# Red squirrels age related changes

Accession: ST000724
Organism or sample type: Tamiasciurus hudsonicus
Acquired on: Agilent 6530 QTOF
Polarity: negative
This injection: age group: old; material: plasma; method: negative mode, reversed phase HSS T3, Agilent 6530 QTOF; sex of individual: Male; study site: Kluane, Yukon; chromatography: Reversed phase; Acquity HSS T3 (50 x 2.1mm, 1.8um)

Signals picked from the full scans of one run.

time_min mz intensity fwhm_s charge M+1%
5.51 163.040 4.6e3 12 - -
5.52 203.092 5.2e3 10 1 13
5.56 187.007 7.7e3 5 - -
5.60 278.114 2.1e3 6 - -
5.61 161.045 3.5e3 259 - -
5.62 238.018 1.8e3 8 - -
5.62 355.070 1.7e3 17 1 34
5.64 165.020 1.2e4 23 - -
5.64 199.058 9.0e3 6 1 12
5.64 285.130 2.0e3 4 - -
5.65 59.015 6.1e3 6 - -
5.65 341.088 2.6e3 7 - -
5.65 255.936 1.7e3 7 - -
5.66 563.235 1.0e4 4 1 24
5.66 545.148 5.7e3 5 1 28
5.66 494.153 3.7e3 6 1 22
5.66 189.029 3.4e3 7 - -
5.66 535.121 2.3e3 5 - -
5.66 159.066 2.1e3 9 - -
5.66 521.187 1.8e3 5 1 33
5.67 261.031 1.9e3 5 - -
5.67 499.144 1.8e3 5 - -
5.70 267.086 1.8e3 5 - -
5.74 228.044 1.8e3 7 - -
5.75 260.054 4.2e3 6 1 21
5.75 367.066 2.6e3 8 - -
5.75 255.822 2.5e3 46 - -
5.75 257.819 2.2e3 36 - -
5.78 252.084 1.8e3 5 - -
5.79 151.040 5.7e3 6 1 9
5.79 443.193 5.4e3 7 - -
5.82 318.059 2.8e3 9 - -
5.85 327.107 1.7e3 7 1 32
5.88 181.049 3.2e3 9 - -
5.91 233.007 2.9e3 4 - -
5.91 121.029 2.1e3 6 - -
5.93 188.093 3.6e3 8 - -
5.94 279.054 3.1e3 11 - -
5.95 263.150 2.1e3 4 - -
5.96 173.081 1.9e3 8 - -
5.97 189.113 4.5e3 10 1 17
5.98 303.055 2.9e3 6 - -
5.99 207.836 1.7e3 44 - -
6.01 223.061 2.8e3 9 - -
6.02 295.046 6.6e3 23 - -
6.04 215.032 1.7e3 29 - -
6.05 143.071 1.7e3 6 - -
6.07 180.973 1.9e3 149 - -
6.09 170.082 7.9e3 6 - -
6.11 205.839 1.7e3 55 - -
6.12 400.067 3.5e3 12 - -
6.12 197.029 2.0e3 7 - -
6.14 178.977 2.2e3 219 - -
6.15 261.086 2.7e3 8 - -
6.17 366.122 1.7e3 8 - -
6.19 457.154 3.1e3 7 1 28
6.20 197.023 2.3e3 29 - -
6.22 510.155 5.3e3 7 1 30
6.24 230.996 3.2e3 5 - -
6.27 211.018 3.6e3 5 1 10
6.27 189.112 1.8e3 10 - -
6.30 283.079 1.8e3 3 - -
6.31 265.075 3.6e3 9 1 16
6.32 220.061 2.5e3 6 - -
6.32 215.019 2.2e3 6 - -
6.32 784.149 2.1e3 13 1 34
6.33 245.050 2.4e3 9 1 18
6.35 207.050 2.8e3 198 - -
6.37 201.023 8.3e3 6 1 12
6.37 341.125 1.8e3 6 - -
6.39 145.087 2.4e3 5 - -
6.42 135.045 6.9e3 5 1 12
6.42 231.078 1.1e4 6 1 16
6.47 215.026 1.9e3 13 - -
6.48 158.118 7.3e3 5 1 11
6.49 397.106 3.4e3 5 1 23
6.49 226.105 2.3e3 5 - -
6.51 203.092 4.4e3 7 1 10
6.51 352.143 2.9e3 6 - -
6.53 199.058 2.5e3 8 - -
6.54 185.081 2.3e3 6 - -
6.59 317.075 3.4e3 7 - -
6.59 283.046 2.9e3 5 1 19
6.59 190.051 2.8e3 6 - -
6.61 369.082 1.8e3 7 - -
6.62 164.836 2.1e3 12 - -
6.62 201.031 2.9e3 5 1 15
6.63 247.064 8.2e3 6 1 13
6.64 59.015 8.5e3 6 - -
6.64 223.014 8.5e3 7 1 11
6.64 290.928 3.2e3 6 - -
6.65 353.101 1.0e4 4 1 18
6.65 289.921 3.4e3 6 - -
6.65 331.118 2.8e3 5 1 18
6.65 292.924 2.1e3 6 - -
6.66 607.132 2.5e3 9 - -
6.66 295.019 2.4e3 5 - -
6.66 291.918 2.2e3 7 - -
6.66 301.031 2.1e3 9 - -
6.67 170.082 1.8e3 6 - -
6.70 459.150 1.8e3 6 1 25
6.73 381.111 3.4e3 6 1 24
6.74 265.075 5.6e3 7 1 12
6.74 413.123 2.8e3 6 1 26
6.76 241.074 3.2e3 7 - -
6.77 231.087 3.7e3 6 1 17
6.77 475.161 2.6e3 5 1 23
6.78 341.124 2.6e3 5 - -
6.80 241.115 4.5e3 7 - -
6.81 527.198 6.2e3 5 1 24
6.82 351.072 2.0e3 6 1 18
6.84 273.091 3.6e3 7 1 21
6.84 131.071 3.1e3 7 - -
6.87 192.066 5.0e3 6 1 17
6.97 172.097 9.2e3 6 1 11
7.00 119.040 3.9e3 8 - -
7.02 379.082 2.3e3 5 - -
7.02 389.110 2.1e3 5 1 19
7.04 179.051 2.6e3 13 - -
7.06 192.066 1.7e3 6 - -
7.07 182.082 3.0e3 5 - -
7.07 207.017 7.0e3 3 - -
7.12 387.165 2.0e3 5 1 22
7.12 607.131 3.1e3 9 - -
7.16 575.198 5.5e3 5 1 27
7.16 266.994 2.3e3 7 - -
7.17 423.202 3.1e3 4 1 25
7.17 577.210 2.0e3 5 1 30
7.17 256.962 1.7e3 8 - -
7.17 413.174 2.2e3 5 1 23
7.19 119.043 4.8e3 17 - -
7.19 207.080 2.6e3 9 - -
7.19 143.071 2.1e3 8 - -
7.22 535.182 5.1e3 5 1 31
7.22 233.042 2.7e3 8 1 15
7.22 211.061 2.9e3 5 - -
7.25 511.123 3.1e3 4 1 21
7.26 475.145 3.0e3 5 1 26
7.27 241.107 2.9e3 8 1 14
7.30 163.040 5.5e3 7 1 10
7.30 217.108 1.7e3 6 - -
7.31 208.073 2.0e3 6 - -
7.31 130.087 1.8e3 7 - -
7.32 240.085 4.4e3 5 - -
7.32 230.057 1.7e3 6 - -
7.33 527.199 3.0e3 5 1 27
7.33 199.133 2.0e3 13 - -
7.42 203.092 4.1e3 8 - -
7.42 245.139 3.5e3 5 1 17
7.53 413.123 4.5e3 5 1 31
7.53 403.094 2.3e3 5 - -
7.58 145.087 3.5e3 5 1 11
7.59 184.098 4.0e3 5 1 12
7.59 241.108 2.0e3 9 - -
7.61 199.096 2.9e3 9 1 13
7.61 485.177 1.7e3 5 - -
7.63 165.034 4.7e3 8 1 13
7.63 529.266 2.2e3 6 1 33
7.63 363.166 2.4e3 6 - -
7.64 225.113 6.7e3 5 1 14
7.64 239.089 2.4e3 6 1 18
7.66 289.083 3.4e3 10 1 21
7.66 179.054 1.8e3 41 - -
7.66 357.071 1.8e3 10 - -
7.67 275.103 2.2e3 6 - -
7.70 229.017 5.1e3 6 - -
7.71 413.173 3.9e3 4 1 20
7.71 423.199 2.6e3 5 1 27
7.73 421.137 3.2e3 4 1 24
7.73 375.138 2.1e3 5 1 25
7.73 205.839 2.2e3 79 - -
7.73 411.109 1.7e3 4 - -
7.74 615.139 1.9e3 8 1 33
7.76 279.051 2.0e3 5 - -
7.79 359.135 2.2e3 6 - -
7.81 145.043 5.5e3 6 - -
7.82 443.157 2.2e3 6 1 38
7.83 211.064 5.3e3 8 1 11
7.83 281.106 2.6e3 7 - -
7.84 297.099 1.7e3 7 1 25
7.85 264.041 2.6e3 5 - -
7.86 186.113 6.3e3 5 - -
7.86 274.069 4.4e3 6 1 21
7.86 163.040 3.1e3 7 - -
7.88 237.074 2.5e3 7 - -
7.90 293.070 2.9e3 8 - -
7.92 273.008 2.1e3 8 - -
7.92 245.138 2.0e3 4 - -
7.95 255.822 2.7e3 96 - -
7.98 363.070 1.0e4 6 1 19
7.98 160.842 7.9e3 19 - -
7.98 591.173 5.0e3 5 1 36
7.98 353.041 4.4e3 6 1 17
7.98 257.819 2.9e3 74 - -
7.98 431.057 2.0e3 6 - -
7.99 162.839 6.8e3 21 - -
7.99 331.059 2.5e3 7 1 20
7.99 164.835 2.2e3 20 - -
7.99 613.152 2.2e3 4 1 38
8.00 175.023 3.3e3 8 - -
8.00 207.054 2.2e3 8 - -
8.02 343.140 1.1e4 10 - -
8.02 575.197 6.2e3 5 1 31
8.03 165.054 2.2e3 6 1 17
8.05 179.055 1.9e3 54 - -
8.05 164.928 1.8e3 102 - -
8.07 196.025 2.6e3 7 - -
8.07 173.082 1.7e3 5 - -
8.08 303.053 2.7e3 5 - -
8.08 281.072 2.4e3 7 - -
8.08 344.143 2.2e3 10 1 30
8.10 313.081 4.9e3 6 1 21
8.10 387.166 2.3e3 5 1 24
8.13 205.839 2.4e3 25 - -
8.16 401.181 2.8e3 6 1 26
8.17 174.956 6.0e3 191 - -
8.18 207.836 2.2e3 49 - -
8.19 203.128 6.3e3 4 1 12
8.25 467.177 6.6e3 5 1 24
8.25 207.051 2.2e3 21 - -
8.27 375.086 1.8e3 4 1 22
8.32 259.119 6.5e3 5 1 13
8.32 545.260 2.4e3 6 1 29
8.34 303.107 4.0e3 30 - -
8.34 222.001 2.1e3 6 - -
8.34 237.041 1.8e3 7 - -
8.35 261.889 1.7e3 9 - -
8.36 201.022 7.7e3 9 - -
8.36 389.182 5.1e3 5 1 21
8.37 205.012 3.0e3 10 - -
8.38 194.983 3.2e3 11 - -
8.38 643.185 6.2e3 5 1 34
8.38 202.108 5.9e3 9 - -
8.38 633.156 4.1e3 5 1 30
8.40 138.028 5.7e3 10 - -
8.42 535.182 1.2e4 4 1 30
8.43 375.163 2.5e3 8 - -
8.43 307.140 8.7e3 6 1 14
8.43 231.040 1.7e3 4 - -
8.44 195.063 1.1e4 5 1 13
8.44 215.092 4.1e3 7 - -
8.45 263.055 1.7e3 6 - -
8.46 145.086 5.8e3 7 - -
8.48 229.016 2.2e3 7 - -
8.48 595.241 1.8e3 5 1 25
8.49 257.013 3.0e3 5 - -
8.50 291.181 2.8e3 4 1 18
8.50 219.122 2.0e3 5 - -
8.51 529.266 7.1e3 5 1 31
8.52 451.138 6.9e3 5 1 23
8.52 415.162 5.5e3 5 1 26
8.52 461.166 3.3e3 5 1 26
8.53 255.822 1.9e3 8 - -
8.53 608.785 4.0e3 4 2 79
8.53 227.129 3.5e3 5 - -
8.53 201.113 2.2e3 6 - -
8.53 205.839 1.8e3 10 - -
8.55 171.066 1.7e3 7 - -
8.57 140.986 3.2e3 218 - -
8.59 471.075 2.2e3 3 - -
8.60 405.093 3.8e3 10 - -
8.60 247.118 2.5e3 5 - -
8.60 783.184 1.7e3 9 - -
8.61 404.096 2.1e3 11 - -
8.61 415.132 1.9e3 8 - -
8.62 531.281 1.8e3 5 - -
8.63 819.142 3.7e3 7 - -
8.63 391.140 4.6e3 6 1 23
8.63 408.129 2.1e3 6 - -
8.64 509.971 4.7e3 6 - -
8.64 594.235 3.0e3 5 1 49
8.64 283.134 2.6e3 6 1 17
8.64 587.236 2.4e3 5 1 33
8.64 443.107 2.0e3 7 - -
8.64 347.306 1.7e3 7 - -
8.65 818.140 8.4e3 7 - -
8.65 239.144 8.1e3 6 1 21
8.65 143.086 4.1e3 6 - -
8.66 521.239 7.4e3 5 1 35
8.66 175.097 6.6e3 7 - -
8.66 221.133 2.4e3 6 1 19
8.67 820.141 2.3e3 7 1 40
8.68 816.142 1.2e4 7 1 51
8.68 775.228 3.2e3 7 - -
8.68 441.123 1.7e3 7 - -
8.69 414.126 8.3e3 9 - -
8.69 781.221 4.5e3 6 - -
8.69 475.092 4.5e3 10 - -
8.70 403.093 1.1e4 10 - -
8.70 771.216 2.0e3 5 1 42
8.71 481.110 3.9e3 6 1 25
8.71 523.219 2.6e3 4 1 26
8.72 471.009 4.7e3 11 1 24
8.72 471.072 2.6e3 4 - -
8.73 245.139 6.6e3 5 1 17
8.73 187.097 1.8e3 6 - -
8.73 550.208 7.9e3 5 1 37
8.75 201.113 5.2e3 6 - -
8.75 207.051 2.2e3 64 - -
8.75 572.192 2.2e3 5 1 35
8.76 272.054 5.2e3 5 - -
8.76 240.043 3.2e3 4 - -
8.76 262.025 2.6e3 5 - -
8.76 160.076 2.1e3 5 - -
8.77 205.069 8.7e3 6 1 13
8.77 439.107 6.7e3 8 1 23
8.78 377.181 3.7e3 7 - -
8.79 255.822 2.2e3 18 - -
8.83 535.183 9.5e3 5 1 31
8.83 223.064 3.8e3 11 1 12
8.83 405.119 3.6e3 5 - -
8.83 262.072 1.8e3 5 - -
8.83 215.094 1.9e3 5 - -
8.85 265.118 2.1e3 5 - -
8.86 219.123 4.7e3 6 1 20
8.86 145.087 3.2e3 5 - -
8.86 217.108 3.1e3 7 1 16
8.86 257.819 2.2e3 18 - -
8.87 143.071 5.9e3 9 1 16
8.88 236.092 8.8e3 5 1 17
8.89 178.051 2.3e3 7 - -
8.89 359.128 1.8e3 5 - -
8.92 291.181 2.3e3 5 - -
8.93 529.265 4.9e3 5 1 33
8.96 211.007 2.7e3 6 - -
8.96 205.839 2.1e3 19 - -
8.97 325.093 6.4e3 5 1 20
8.97 531.280 1.8e3 6 - -
8.98 248.092 5.0e3 6 - -
8.99 551.176 2.1e3 5 1 23
9.00 184.097 2.2e3 4 - -
9.02 309.045 4.6e3 6 1 19
9.03 509.239 4.9e3 5 1 32
9.04 159.102 1.1e4 5 1 11
9.04 201.112 1.8e3 15 - -
9.06 717.289 6.4e3 4 1 47
9.06 483.125 2.8e3 5 1 26
9.06 473.024 2.8e3 4 - -
9.06 539.213 2.7e3 8 1 37
9.06 475.025 2.1e3 4 1 25
9.06 406.113 1.9e3 4 - -
9.07 405.111 8.5e3 5 1 20
9.07 473.094 2.2e3 5 1 25
9.07 477.108 2.2e3 6 1 28
9.15 227.129 3.3e3 5 - -
9.23 134.866 2.2e3 274 - -
9.23 301.085 1.8e3 7 - -
9.24 603.175 6.5e3 6 1 33
9.26 525.234 2.5e3 7 1 32
9.28 256.119 2.1e3 6 - -
9.29 375.131 1.7e3 5 - -
9.30 179.055 1.8e3 47 - -
9.33 587.224 2.0e3 6 - -
9.33 597.253 3.3e3 6 1 34
9.36 213.022 1.8e3 8 - -
9.38 261.134 3.0e3 6 - -
9.38 329.126 2.0e3 5 1 31
9.39 365.100 2.9e3 6 1 25
9.40 298.102 1.7e3 6 - -
9.41 751.334 2.0e3 5 2 73
9.43 297.098 1.0e4 5 - -
9.43 178.977 2.5e3 131 - -
9.45 245.139 2.7e3 5 - -
9.45 229.108 1.7e3 5 - -
9.47 197.022 2.1e3 35 - -
9.50 597.252 2.4e3 5 1 35
9.51 215.128 2.5e3 5 1 18
9.53 201.113 2.3e3 6 - -
9.53 207.051 2.1e3 8 - -
9.54 391.103 1.8e3 6 1 25
9.55 307.140 2.0e3 6 - -
9.56 309.077 1.1e4 7 1 21
9.56 345.136 1.9e3 5 - -
9.58 401.181 4.4e3 4 - -
9.60 441.083 3.2e3 17 1 33
9.61 437.092 2.8e3 11 1 31
9.62 181.050 7.7e3 8 1 11
9.63 525.234 3.4e3 6 1 33
9.63 345.153 4.3e3 5 - -
9.64 265.075 5.1e3 8 - -
9.65 185.081 1.2e4 5 1 11
9.65 207.054 2.5e3 9 - -
9.67 543.244 8.8e3 5 1 29
9.67 533.167 4.4e3 5 1 26
9.67 804.850 1.9e3 5 2 85
9.68 793.859 8.5e3 4 2 86
9.68 531.282 4.2e3 6 1 27
9.68 515.285 1.9e3 6 1 39
9.68 605.191 4.0e3 7 1 29
9.72 754.326 5.1e3 4 2 90
9.72 445.136 1.8e3 6 - -
9.72 435.110 1.7e3 5 1 28
9.73 261.134 2.8e3 5 - -
9.73 513.138 1.7e3 5 - -
9.76 189.113 5.9e3 5 1 10
9.77 433.151 2.4e3 3 1 25
9.77 298.069 2.3e3 5 - -
9.78 355.104 3.0e3 5 1 20
9.80 242.140 2.0e3 4 - -
9.81 245.147 4.5e3 8 1 16
